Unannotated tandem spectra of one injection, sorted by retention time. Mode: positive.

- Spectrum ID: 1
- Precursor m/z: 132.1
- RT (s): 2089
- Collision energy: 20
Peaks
86.1 <100>
89.1 <21>
$$$$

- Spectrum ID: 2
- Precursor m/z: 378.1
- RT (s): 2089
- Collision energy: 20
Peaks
341.3 <100>
378.1 <88>
$$$$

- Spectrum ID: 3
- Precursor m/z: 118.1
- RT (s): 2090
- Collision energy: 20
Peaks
72.1 <100>
$$$$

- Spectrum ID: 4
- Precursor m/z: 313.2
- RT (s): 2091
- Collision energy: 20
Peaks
91.1 <100>
149.0 <34>
311.2 <25>
$$$$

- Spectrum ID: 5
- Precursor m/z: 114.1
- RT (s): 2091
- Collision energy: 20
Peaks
70.1 <100>
114.1 <96>
$$$$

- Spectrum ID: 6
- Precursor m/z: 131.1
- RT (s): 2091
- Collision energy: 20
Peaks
86.1 <100>
89.1 <21>
$$$$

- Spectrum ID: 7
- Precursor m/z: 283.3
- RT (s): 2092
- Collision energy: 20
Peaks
73.0 <100>
$$$$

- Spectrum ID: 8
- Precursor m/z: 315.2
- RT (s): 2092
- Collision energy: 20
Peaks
91.1 <100>
149.0 <28>
315.2 <36>
$$$$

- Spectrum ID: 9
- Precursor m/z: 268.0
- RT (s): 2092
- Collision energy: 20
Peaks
99.0 <14>
224.0 <63>
242.0 <51>
251.0 <100>
252.0 <36>
$$$$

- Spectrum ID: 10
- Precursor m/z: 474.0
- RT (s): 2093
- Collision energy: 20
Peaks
474.0 <100>
$$$$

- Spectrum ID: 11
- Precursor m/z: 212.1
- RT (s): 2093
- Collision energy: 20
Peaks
212.1 <100>
$$$$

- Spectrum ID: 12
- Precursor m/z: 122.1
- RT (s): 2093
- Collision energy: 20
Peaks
122.1 <100>
$$$$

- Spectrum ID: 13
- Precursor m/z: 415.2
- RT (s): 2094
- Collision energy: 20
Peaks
119.1 <100>
$$$$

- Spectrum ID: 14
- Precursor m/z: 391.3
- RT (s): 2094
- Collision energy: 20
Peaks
149.0 <100>
$$$$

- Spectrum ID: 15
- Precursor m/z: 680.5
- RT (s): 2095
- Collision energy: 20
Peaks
607.4 <20>
663.5 <100>
664.5 <49>
665.5 <11>
$$$$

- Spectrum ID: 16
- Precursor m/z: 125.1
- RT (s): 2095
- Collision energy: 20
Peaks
125.1 <100>
$$$$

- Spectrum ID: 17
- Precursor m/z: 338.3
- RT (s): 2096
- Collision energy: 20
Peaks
90.1 <98>
338.3 <100>
$$$$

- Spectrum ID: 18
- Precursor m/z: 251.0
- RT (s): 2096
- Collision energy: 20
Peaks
197.0 <54>
224.0 <100>
242.0 <56>
251.0 <63>
$$$$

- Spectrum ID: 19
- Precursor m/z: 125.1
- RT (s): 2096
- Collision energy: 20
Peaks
125.1 <100>
$$$$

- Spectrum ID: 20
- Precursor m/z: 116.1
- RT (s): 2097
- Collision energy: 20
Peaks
70.1 <30>
72.1 <100>
114.1 <14>
$$$$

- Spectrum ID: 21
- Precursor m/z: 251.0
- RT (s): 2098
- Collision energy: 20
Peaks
197.0 <54>
224.0 <100>
242.0 <64>
251.0 <36>
$$$$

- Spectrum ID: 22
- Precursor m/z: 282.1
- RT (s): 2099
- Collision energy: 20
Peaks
73.0 <100>
265.0 <57>
282.1 <84>
$$$$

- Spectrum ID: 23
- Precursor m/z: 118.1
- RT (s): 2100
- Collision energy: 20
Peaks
70.1 <16>
72.1 <100>
$$$$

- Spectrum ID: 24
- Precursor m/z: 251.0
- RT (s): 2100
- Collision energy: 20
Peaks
197.0 <56>
224.0 <100>
242.0 <85>
251.0 <57>
$$$$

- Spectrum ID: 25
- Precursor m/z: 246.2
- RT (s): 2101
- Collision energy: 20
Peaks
246.2 <100>
$$$$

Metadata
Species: Homo sapiens
MS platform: Bruker Impact II QqTOF
Preparation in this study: Serum extracted with methanol and methyl tert-butyl ether, polar phase reconstituted in acetonitrile/water; HILIC (SeQuant ZIC-pHILIC) LC-MS/MS on Bruker Impact II QqTOF, data-dependent acquisition, positive mode.
Method: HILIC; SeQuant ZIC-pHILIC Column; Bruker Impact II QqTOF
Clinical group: compensated NAFLD-related cirrhosis
Material: serum
Sample: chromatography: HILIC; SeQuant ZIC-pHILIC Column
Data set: Cirrhosis-related metabolomics study
